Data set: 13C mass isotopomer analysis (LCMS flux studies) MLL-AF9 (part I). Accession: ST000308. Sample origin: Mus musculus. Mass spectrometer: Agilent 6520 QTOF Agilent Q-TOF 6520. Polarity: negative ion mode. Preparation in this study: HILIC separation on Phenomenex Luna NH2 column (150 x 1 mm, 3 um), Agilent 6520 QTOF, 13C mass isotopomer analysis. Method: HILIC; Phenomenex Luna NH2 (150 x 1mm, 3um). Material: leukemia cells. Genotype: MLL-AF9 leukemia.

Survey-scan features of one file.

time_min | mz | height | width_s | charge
9.89 | 821.577 | 1.6e3 | 18 | -
9.89 | 271.101 | 1.5e3 | 8 | -
9.89 | 619.436 | 1.3e3 | 7 | -
9.90 | 847.631 | 2.9e3 | 157 | -
9.90 | 189.086 | 2.6e3 | 50 | -
9.92 | 745.534 | 1.5e3 | 107 | -
9.92 | 125.071 | 1.3e3 | 49 | -
9.92 | 633.489 | 1.3e3 | 81 | -
9.94 | 772.521 | 2.9e3 | 118 | -
9.94 | 283.263 | 2.4e3 | 265 | -
9.94 | 673.480 | 2.3e3 | 100 | 1
9.94 | 648.467 | 1.6e3 | 62 | -
9.94 | 515.280 | 1.3e3 | 9 | -
9.95 | 237.088 | 1.8e3 | 19 | -
9.97 | 502.100 | 1.8e3 | 130 | -
9.97 | 176.053 | 1.8e3 | 28 | -
9.97 | 660.543 | 1.7e3 | 53 | -
9.97 | 626.251 | 1.5e3 | 17 | 2
9.99 | 204.069 | 1.6e3 | 46 | -
9.99 | 284.071 | 1.5e3 | 18 | -
10.02 | 848.646 | 2.3e3 | 19 | -
10.02 | 155.061 | 2.1e3 | 21 | -
10.02 | 389.122 | 1.5e3 | 11 | -
10.04 | 146.045 | 3.9e3 | 11 | -
10.04 | 445.132 | 2.0e3 | 68 | -
10.05 | 261.056 | 2.3e3 | 131 | -
10.05 | 288.067 | 1.6e3 | 67 | -
10.05 | 267.081 | 1.3e3 | 19 | -
10.09 | 764.528 | 4.9e3 | 142 | -
10.09 | 274.051 | 3.1e3 | 109 | -
10.09 | 162.041 | 2.3e3 | 20 | -
10.09 | 155.008 | 1.5e3 | 38 | -
10.09 | 401.043 | 1.3e3 | 13 | -
10.10 | 272.006 | 3.8e3 | 23 | -
10.10 | 289.061 | 1.6e3 | 12 | -
10.10 | 276.049 | 1.6e3 | 44 | -
10.10 | 330.125 | 1.5e3 | 13 | -
10.12 | 257.924 | 2.0e3 | 26 | -
10.12 | 580.077 | 1.3e3 | 12 | -
10.14 | 345.089 | 4.4e3 | 100 | -
10.14 | 598.284 | 2.1e3 | 21 | -
10.14 | 821.575 | 1.4e3 | 11 | -
10.14 | 758.486 | 1.4e3 | 8 | -
10.15 | 111.019 | 3.4e3 | 33 | -
10.15 | 210.998 | 2.3e3 | 38 | -
10.15 | 347.090 | 2.1e3 | 53 | -
10.15 | 143.103 | 2.0e3 | 25 | -
10.15 | 763.564 | 1.5e3 | 76 | -
10.17 | 281.113 | 3.3e3 | 48 | 1
10.17 | 219.096 | 3.1e3 | 35 | -
10.17 | 822.577 | 2.1e3 | 102 | 1
10.17 | 330.082 | 2.1e3 | 43 | -
10.17 | 848.637 | 2.0e3 | 40 | -
10.17 | 274.003 | 1.6e3 | 18 | -
10.19 | 140.011 | 5.6e3 | 16 | -
10.19 | 332.062 | 3.9e3 | 23 | -
10.20 | 331.106 | 2.7e3 | 35 | -
10.20 | 329.093 | 2.7e3 | 87 | -
10.20 | 188.074 | 1.8e3 | 42 | -
10.20 | 517.147 | 1.3e3 | 63 | -
10.22 | 332.066 | 3.4e3 | 9 | -
10.22 | 423.094 | 1.7e3 | 69 | -
10.22 | 580.081 | 1.5e3 | 35 | -
10.22 | 334.059 | 1.5e3 | 29 | -
10.22 | 316.063 | 1.4e3 | 40 | -
10.22 | 401.046 | 1.4e3 | 22 | -
10.24 | 327.032 | 3.6e3 | 72 | -
10.24 | 715.511 | 2.7e3 | 206 | -
10.25 | 776.406 | 1.5e3 | 30 | -
10.25 | 389.120 | 1.5e3 | 66 | -
10.25 | 466.144 | 1.5e3 | 24 | -
10.25 | 741.525 | 1.4e3 | 111 | -
10.27 | 248.044 | 1.8e3 | 51 | -
10.27 | 821.556 | 1.8e3 | 14 | -
10.29 | 762.559 | 3.1e3 | 91 | -
10.30 | 175.052 | 5.2e3 | 37 | -
10.30 | 775.902 | 1.8e3 | 34 | -
10.30 | 155.056 | 1.6e3 | 13 | -
10.30 | 195.032 | 1.3e3 | 84 | -
10.30 | 134.047 | 1.3e3 | 18 | -
10.32 | 388.132 | 2.6e3 | 57 | -
10.32 | 207.068 | 2.3e3 | 80 | -
10.32 | 445.218 | 1.3e3 | 9 | -
10.32 | 406.157 | 1.3e3 | 119 | -
10.35 | 740.520 | 3.4e3 | 216 | -
10.35 | 285.098 | 2.1e3 | 51 | -
10.35 | 808.574 | 1.3e3 | 6 | -
10.37 | 811.531 | 3.1e3 | 125 | -
10.37 | 237.087 | 2.5e3 | 49 | -
10.37 | 317.093 | 1.9e3 | 15 | -
10.37 | 321.124 | 1.6e3 | 14 | -
10.37 | 192.958 | 1.4e3 | 41 | -
10.37 | 330.128 | 1.3e3 | 10 | -
10.37 | 372.135 | 1.3e3 | 73 | -
10.39 | 577.497 | 3.9e3 | 106 | -
10.40 | 259.919 | 2.2e3 | 35 | -
10.40 | 849.640 | 1.4e3 | 28 | -
10.42 | 390.128 | 1.3e3 | 66 | -
10.45 | 143.103 | 1.7e3 | 25 | -
10.47 | 714.507 | 5.6e3 | 205 | -
10.47 | 810.525 | 5.5e3 | 293 | -
10.47 | 283.260 | 2.0e3 | 11 | -
10.47 | 210.995 | 1.7e3 | 9 | -
10.49 | 503.098 | 1.9e3 | 42 | -
10.50 | 331.106 | 3.0e3 | 12 | -
10.50 | 864.561 | 1.8e3 | 22 | -
10.50 | 397.144 | 1.6e3 | 31 | -
10.50 | 391.287 | 1.5e3 | 68 | -
10.52 | 136.934 | 1.3e3 | 8 | -
10.54 | 432.120 | 3.0e3 | 31 | -
10.54 | 239.003 | 2.0e3 | 26 | -
10.54 | 426.164 | 1.7e3 | 17 | 1
10.55 | 332.068 | 2.3e3 | 6 | -
10.55 | 248.044 | 1.8e3 | 60 | -
10.55 | 289.068 | 1.3e3 | 9 | -
10.57 | 465.145 | 2.8e3 | 24 | -
10.57 | 321.129 | 2.0e3 | 31 | -
10.59 | 723.513 | 2.4e3 | 270 | -
10.60 | 260.917 | 1.7e3 | 33 | -
10.60 | 426.160 | 1.7e3 | 39 | -
10.62 | 330.084 | 2.1e3 | 26 | -
10.62 | 276.933 | 2.0e3 | 11 | -
10.64 | 345.091 | 3.8e3 | 49 | -
10.64 | 760.513 | 2.7e3 | 247 | -
10.64 | 205.082 | 2.1e3 | 14 | -
10.64 | 219.098 | 1.8e3 | 10 | -
10.64 | 848.648 | 1.4e3 | 7 | -
10.64 | 434.119 | 1.4e3 | 20 | -
10.65 | 267.096 | 3.7e3 | 43 | -
10.65 | 770.533 | 1.9e3 | 118 | -
10.65 | 216.100 | 1.3e3 | 10 | -
10.67 | 396.140 | 5.6e3 | 33 | -
10.67 | 465.149 | 2.5e3 | 11 | -
10.67 | 317.098 | 1.4e3 | 14 | -
10.67 | 316.063 | 1.4e3 | 32 | -
10.69 | 192.957 | 2.1e3 | 15 | -
10.69 | 289.061 | 1.3e3 | 8 | -
10.70 | 239.005 | 2.0e3 | 19 | -
10.70 | 308.119 | 1.4e3 | 17 | -
10.70 | 782.545 | 1.3e3 | 11 | -
10.70 | 245.041 | 1.3e3 | 7 | -
10.70 | 316.981 | 1.3e3 | 28 | -
10.72 | 331.103 | 2.8e3 | 25 | -
10.72 | 819.586 | 1.3e3 | 62 | 1
10.74 | 236.076 | 2.0e3 | 16 | -
10.74 | 796.534 | 1.9e3 | 107 | -
10.74 | 161.841 | 1.7e3 | 37 | -
10.75 | 192.035 | 1.8e3 | 14 | -
10.75 | 235.180 | 1.2e3 | 48 | -
10.79 | 175.047 | 4.1e3 | 9 | -
10.84 | 330.082 | 1.6e3 | 40 | -
10.84 | 364.890 | 1.5e3 | 17 | -
10.84 | 303.076 | 1.3e3 | 63 | -
10.85 | 287.911 | 1.5e3 | 30 | -
10.85 | 271.099 | 1.3e3 | 51 | -
10.87 | 465.146 | 2.0e3 | 13 | -
10.87 | 822.568 | 1.3e3 | 28 | -
10.87 | 356.993 | 1.3e3 | 41 | -
10.92 | 314.905 | 2.8e3 | 49 | -
10.92 | 838.510 | 2.4e3 | 70 | -
10.92 | 239.003 | 1.6e3 | 26 | -
10.92 | 317.095 | 1.3e3 | 6 | -
10.94 | 196.902 | 1.6e3 | 42 | -
10.95 | 246.052 | 1.3e3 | 7 | -
10.97 | 175.042 | 4.7e3 | 94 | -
10.99 | 406.153 | 1.5e3 | 17 | -
11.02 | 307.113 | 3.1e3 | 36 | -
11.04 | 775.902 | 2.9e3 | 30 | 2
11.04 | 267.096 | 2.0e3 | 19 | -
11.05 | 757.913 | 1.9e3 | 18 | 2
11.07 | 152.882 | 2.3e3 | 47 | -
11.10 | 776.904 | 2.7e3 | 28 | -
11.10 | 465.151 | 2.2e3 | 25 | 1
11.10 | 246.049 | 1.4e3 | 17 | -
11.10 | 209.933 | 1.4e3 | 79 | -
11.10 | 878.445 | 1.3e3 | 33 | -
11.10 | 347.090 | 1.3e3 | 9 | -
11.12 | 266.802 | 3.0e3 | 42 | -
11.15 | 303.001 | 1.3e3 | 8 | -
11.17 | 270.797 | 3.2e3 | 43 | -
11.19 | 268.799 | 5.2e3 | 38 | -
11.19 | 94.924 | 2.5e3 | 42 | -
11.19 | 877.441 | 1.5e3 | 18 | 2
11.20 | 336.895 | 2.7e3 | 14 | -
11.20 | 150.885 | 2.4e3 | 41 | -
11.22 | 59.014 | 5.8e3 | 68 | -
11.22 | 116.972 | 2.6e3 | 34 | -
11.22 | 195.048 | 2.3e3 | 16 | -
11.22 | 272.793 | 1.3e3 | 36 | -
11.24 | 326.758 | 1.4e3 | 37 | -
11.25 | 121.028 | 1.6e3 | 9 | -
11.27 | 92.927 | 3.7e3 | 51 | -
11.27 | 904.272 | 1.9e3 | 14 | 1
11.27 | 210.840 | 1.3e3 | 18 | -
11.30 | 877.449 | 1.4e3 | 28 | -
11.34 | 285.098 | 1.6e3 | 97 | -
11.35 | 888.587 | 1.9e3 | 12 | -
11.35 | 380.255 | 1.9e3 | 13 | -
11.37 | 923.502 | 1.3e3 | 33 | -
11.39 | 380.258 | 1.7e3 | 8 | -
